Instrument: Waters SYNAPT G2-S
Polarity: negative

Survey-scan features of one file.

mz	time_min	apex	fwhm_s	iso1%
361.079	7.45	2.0e3	20	-
224.020	7.45	1.5e3	20	-
254.958	7.45	5.7e2	73	-
215.992	7.45	4.3e2	57	-
160.018	7.45	3.9e2	24	-
353.198	7.53	2.9e3	17	-
275.059	7.53	1.8e3	17	-
415.226	7.53	1.7e3	61	-
357.192	7.53	1.1e3	16	-
239.165	7.53	1.0e3	29	-
379.050	7.53	7.3e2	41	-
493.246	7.53	4.8e2	34	-
509.033	7.59	2.4e3	25	21
309.171	7.59	2.4e3	20	-
281.175	7.59	2.1e3	17	-
349.167	7.59	1.6e3	22	-
371.244	7.59	1.2e3	79	-
581.252	7.59	1.1e3	25	50
333.207	7.59	1.1e3	37	-
124.007	7.59	1.1e3	34	-
486.089	7.59	8.4e2	42	-
508.223	7.59	6.4e2	25	-
181.086	7.59	4.8e2	22	-
259.994	7.59	4.1e2	36	-
379.211	7.67	3.0e3	22	25
492.211	7.67	1.8e3	22	51
372.185	7.67	1.5e3	37	-
345.136	7.67	1.2e3	22	-
403.176	7.67	1.2e3	29	-
186.929	7.67	1.0e3	78	-
346.149	7.67	1.0e3	20	-
292.157	7.67	1.0e3	41	-
201.114	7.67	9.0e2	25	-
405.192	7.67	8.7e2	29	-
566.249	7.67	7.2e2	20	-
445.183	7.67	6.5e2	29	-
319.154	7.67	5.7e2	58	-
651.221	7.67	5.6e2	44	-
242.943	7.67	2.9e2	25	-
315.255	7.73	3.1e3	12	-
291.196	7.73	1.5e3	20	-
343.212	7.73	1.4e3	29	-
410.125	7.73	1.2e3	29	-
340.203	7.73	9.6e2	89	-
265.181	7.73	8.3e2	17	-
540.100	7.73	6.7e2	32	-
809.398	7.73	5.7e2	62	-
375.143	7.73	5.2e2	24	-
617.365	7.73	4.1e2	24	-
333.133	7.81	3.3e3	15	-
223.170	7.81	3.3e3	12	-
304.159	7.81	1.8e3	20	-
394.170	7.81	1.2e3	15	-
439.161	7.81	1.2e3	29	-
335.223	7.81	1.2e3	20	-
247.134	7.81	7.9e2	29	-
533.236	7.81	4.7e2	32	-
192.929	7.81	4.5e2	118	-
187.097	7.81	3.4e2	20	-
807.384	7.81	3.1e2	25	-
793.402	7.87	3.2e3	86	46
337.205	7.87	2.9e3	33	19
391.177	7.87	2.0e3	20	17
499.219	7.87	1.7e3	70	-
409.237	7.87	1.2e3	118	40
433.232	7.87	1.1e3	29	-
719.364	7.87	1.0e3	37	-
413.160	7.87	1.0e3	33	-
328.159	7.87	8.3e2	32	-
353.235	7.87	5.0e2	29	-
510.208	7.87	4.8e2	57	-
438.270	7.87	4.6e2	25	-
212.986	7.87	4.2e2	99	-
522.210	7.93	7.4e2	20	73
279.127	7.93	7.1e2	15	-
201.990	7.93	6.7e2	167	-
433.184	7.93	5.2e2	69	-
810.401	7.93	4.1e2	20	-
341.199	7.93	3.9e2	17	-
274.987	7.93	2.8e2	65	-
511.218	8.01	2.5e3	24	53
835.450	8.01	2.2e3	24	64
793.438	8.01	2.1e3	29	61
293.178	8.01	1.4e3	45	-
484.071	8.01	1.4e3	25	-
463.235	8.01	1.2e3	32	-
378.162	8.01	6.4e2	40	-
396.197	8.01	5.4e2	24	-
517.285	8.01	5.0e2	20	-
550.186	8.01	4.8e2	17	-
241.181	8.01	3.5e2	40	-
419.168	8.01	3.5e2	24	-
631.386	8.07	2.9e3	20	-
297.153	8.07	2.1e3	32	25
373.167	8.07	2.0e3	17	-
451.202	8.07	1.8e3	25	-
269.212	8.07	1.4e3	17	-
499.720	8.07	1.0e3	89	-
487.236	8.07	8.7e2	25	-
261.044	8.07	5.5e2	40	-
337.039	8.07	4.1e2	45	-
233.095	8.07	3.3e2	74	-
531.300	8.15	2.1e3	21	40
364.185	8.15	1.3e3	37	-
362.204	8.15	9.8e2	29	-
359.223	8.15	5.0e2	45	-
524.301	8.15	4.5e2	65	-
184.916	8.15	4.1e2	49	-
347.187	8.21	3.0e3	20	-
343.249	8.21	2.6e3	13	-
249.113	8.21	1.3e3	25	-
431.246	8.21	1.0e3	25	-
230.997	8.21	1.0e3	201	-
481.138	8.21	9.0e2	45	-
384.935	8.21	7.1e2	42	-
435.251	8.21	6.9e2	98	-
815.388	8.21	5.9e2	65	-
174.864	8.21	5.3e2	54	-
811.395	8.21	4.5e2	20	-
367.212	8.29	3.4e3	20	25
291.196	8.29	2.4e3	15	-
317.212	8.29	2.3e3	15	-
461.253	8.29	1.2e3	15	-
355.249	8.29	1.1e3	24	-
255.196	8.29	3.9e2	29	-
283.265	8.29	3.1e2	40	-
375.184	8.35	3.2e3	24	22
271.228	8.35	2.7e3	12	-
459.239	8.35	2.2e3	15	-
433.237	8.35	9.5e2	17	33
435.200	8.35	5.8e2	33	-
792.388	8.35	3.5e2	74	-
483.301	8.35	2.8e2	29	-
363.216	8.41	2.7e3	36	-
349.203	8.41	2.6e3	20	-
379.212	8.41	2.5e3	15	-
277.217	8.41	7.8e2	24	-
793.368	8.41	5.9e2	32	-
673.394	8.41	5.9e2	37	-
289.145	8.41	5.2e2	37	-
813.369	8.41	4.5e2	32	-
438.957	8.41	2.2e2	37	-
423.170	8.49	1.6e3	25	30
263.129	8.49	1.2e3	20	-
225.062	8.49	3.0e2	29	-
196.098	8.49	2.6e2	29	-
568.332	8.55	2.1e3	29	37
343.228	8.55	2.0e3	21	-
313.238	8.55	1.8e3	20	-
437.267	8.55	1.4e3	143	-
615.342	8.55	1.0e3	24	-
319.227	8.55	9.1e2	17	-
791.386	8.55	8.2e2	82	-
453.215	8.55	4.9e2	25	-
465.249	8.55	4.3e2	50	-
617.866	8.55	4.0e2	32	-
398.887	8.55	3.5e2	52	-
597.305	8.63	1.2e3	44	-
433.235	8.63	5.4e2	66	-
533.233	8.63	5.3e2	17	-
179.056	8.63	3.0e2	49	-
345.171	8.68	3.2e3	17	15
598.308	8.68	7.8e2	32	-
437.186	8.68	4.6e2	32	-
527.101	8.68	4.5e2	17	-
260.916	8.68	3.7e2	77	-
172.958	8.68	2.3e2	25	-
416.321	8.76	6.7e2	33	-
599.320	8.82	1.1e3	81	-
395.256	8.82	9.7e2	29	-
118.932	8.82	7.1e2	25	-
438.272	8.82	3.6e2	74	-
309.174	8.88	2.7e3	33	16
251.129	8.88	1.6e3	15	26
330.175	8.88	1.2e3	49	-
263.061	8.88	7.1e2	32	-
345.244	8.88	6.4e2	24	-
146.924	8.88	3.4e2	114	-
367.247	8.96	2.3e3	17	-
359.187	8.96	2.1e3	20	-
309.101	8.96	2.0e3	77	18
673.322	8.96	1.7e3	74	44
279.164	8.96	8.9e2	62	-
396.893	8.96	6.6e2	49	-
328.904	8.96	5.7e2	101	-
233.972	8.96	4.4e2	29	-
711.221	8.96	3.2e2	82	-
135.045	8.96	2.3e2	22	-
365.232	9.02	1.3e3	22	-
333.008	9.02	7.1e2	175	-
395.245	9.10	2.0e3	13	-
430.193	9.10	1.8e3	17	-
343.191	9.10	1.6e3	13	-
247.134	9.10	5.9e2	37	-
271.228	9.16	3.3e3	25	25
283.265	9.16	1.1e3	17	-
695.469	9.16	2.4e2	29	-
549.167	9.24	8.6e2	29	-
165.979	9.24	5.7e2	54	-
665.215	9.24	4.7e2	77	-
